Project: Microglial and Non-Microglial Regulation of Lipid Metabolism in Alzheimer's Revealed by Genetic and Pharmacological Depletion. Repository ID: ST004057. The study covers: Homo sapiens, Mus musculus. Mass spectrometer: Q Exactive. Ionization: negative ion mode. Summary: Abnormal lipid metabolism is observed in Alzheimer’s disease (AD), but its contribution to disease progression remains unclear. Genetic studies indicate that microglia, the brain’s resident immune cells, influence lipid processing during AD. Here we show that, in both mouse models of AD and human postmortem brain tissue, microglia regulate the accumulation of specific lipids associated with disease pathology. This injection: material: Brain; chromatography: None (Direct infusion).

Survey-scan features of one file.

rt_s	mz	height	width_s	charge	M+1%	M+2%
137	544.369	6.3e4	3	-	-	-
137	626.948	5.0e4	33	-	-	-
140	689.482	5.0e4	20	-	-	-
141	559.406	6.3e4	13	-	-	-
142	724.429	5.7e4	18	-	-	-
143	908.920	5.2e4	27	-	-	-
143	702.541	4.5e4	7	-	-	-
143	780.511	8.6e4	19	-	-	-
143	925.921	4.9e4	17	-	-	-
144	787.526	1.5e5	7	-	-	-
147	768.512	7.5e4	6	-	-	-
147	781.556	4.2e4	11	-	-	-
149	838.631	9.1e4	5	-	-	-
149	848.516	5.0e4	10	-	-	-
149	798.555	2.0e5	13	-	-	-
149	769.498	5.1e4	52	-	-	-
149	676.945	4.9e4	4	-	-	-
149	721.500	4.4e4	16	-	-	-
149	675.938	4.4e4	9	-	-	-
149	752.555	4.3e4	9	-	-	-
150	908.636	5.2e4	15	-	-	-
150	590.497	5.9e4	11	-	-	-
150	760.483	4.4e4	18	-	-	-
152	726.452	4.4e4	20	-	-	-
152	785.486	4.3e4	14	-	-	-
152	780.513	8.3e4	7	-	-	-
152	895.577	4.6e4	20	-	-	-
152	851.609	4.6e4	7	-	-	-
152	545.318	4.3e4	48	-	-	-
152	917.510	4.3e4	7	-	-	-
153	809.588	4.3e4	14	-	-	-
153	834.575	4.6e4	48	-	-	-
153	886.441	4.5e4	26	-	-	-
154	850.515	6.6e4	3	-	-	-
154	787.526	1.5e5	12	-	-	-
154	921.845	5.0e4	31	-	-	-
154	659.517	4.8e4	13	-	-	-
154	859.621	4.6e4	53	-	-	-
154	751.425	4.6e4	61	-	-	-
155	718.534	5.2e4	14	-	-	-
155	795.531	5.0e4	5	-	-	-
155	776.555	1.4e5	27	-	-	-
155	651.472	4.5e4	7	-	-	-
160	542.949	6.1e4	13	-	-	-
160	724.429	5.4e4	4	-	-	-
160	970.937	4.9e4	17	-	-	-
160	838.536	4.6e4	5	-	-	-
161	780.511	8.1e4	7	1	70	-
161	746.557	4.3e4	18	-	-	-
161	798.555	1.9e5	8	-	-	-
161	772.581	4.3e4	4	-	-	-
162	793.555	8.1e4	7	-	-	-
162	531.302	5.0e4	4	-	-	-
162	765.536	4.9e4	6	-	-	-
162	785.486	4.9e4	21	-	-	-
162	877.528	4.7e4	23	-	-	-
162	925.921	4.5e4	13	-	-	-
162	632.445	4.5e4	29	-	-	-
162	787.526	1.8e5	3	-	-	-
162	776.555	1.6e5	5	-	-	-
162	822.558	1.0e5	23	-	-	-
162	718.524	5.9e4	4	-	-	-
162	781.557	4.8e4	9	-	-	-
162	908.920	4.8e4	14	-	-	-
162	884.444	4.7e4	36	-	-	-
162	681.500	4.5e4	30	-	-	-
162	955.926	4.4e4	15	-	-	-
163	952.927	5.7e4	12	-	-	-
163	852.934	4.6e4	6	-	-	-
163	792.564	4.3e4	3	-	-	-
163	788.940	4.3e4	9	-	-	-
164	558.403	2.0e5	5	1	37	73
164	542.372	9.4e4	5	-	-	-
164	876.932	8.3e4	10	-	-	-
164	910.934	5.9e4	26	-	-	-
164	887.843	4.7e4	14	-	-	-
165	688.946	5.4e4	18	-	-	-
165	770.932	4.4e4	17	-	-	-
165	958.916	5.1e4	18	-	-	-
165	921.925	4.8e4	37	-	-	-
166	795.530	6.6e4	6	-	-	-
166	781.473	6.0e4	25	-	-	-
166	752.556	5.8e4	4	-	-	-
166	833.502	4.8e4	5	-	-	-
166	808.545	4.2e4	3	-	-	-
167	579.445	4.7e4	60	-	-	-
167	724.429	4.3e4	3	-	-	-
169	792.564	4.8e4	5	-	-	-
171	768.513	8.0e4	5	-	-	-
171	850.514	5.4e4	6	-	-	-
171	946.577	4.3e4	19	-	-	-
173	833.502	4.8e4	8	-	-	-
174	544.369	6.6e4	12	-	-	-
176	832.514	5.3e4	4	1	57	-
176	850.518	5.3e4	9	-	-	-
176	527.444	4.8e4	33	-	-	-
176	910.548	5.2e4	11	-	-	-
176	820.481	4.9e4	25	-	-	-
177	524.296	4.5e4	15	-	-	-
178	875.924	5.7e4	10	-	-	-
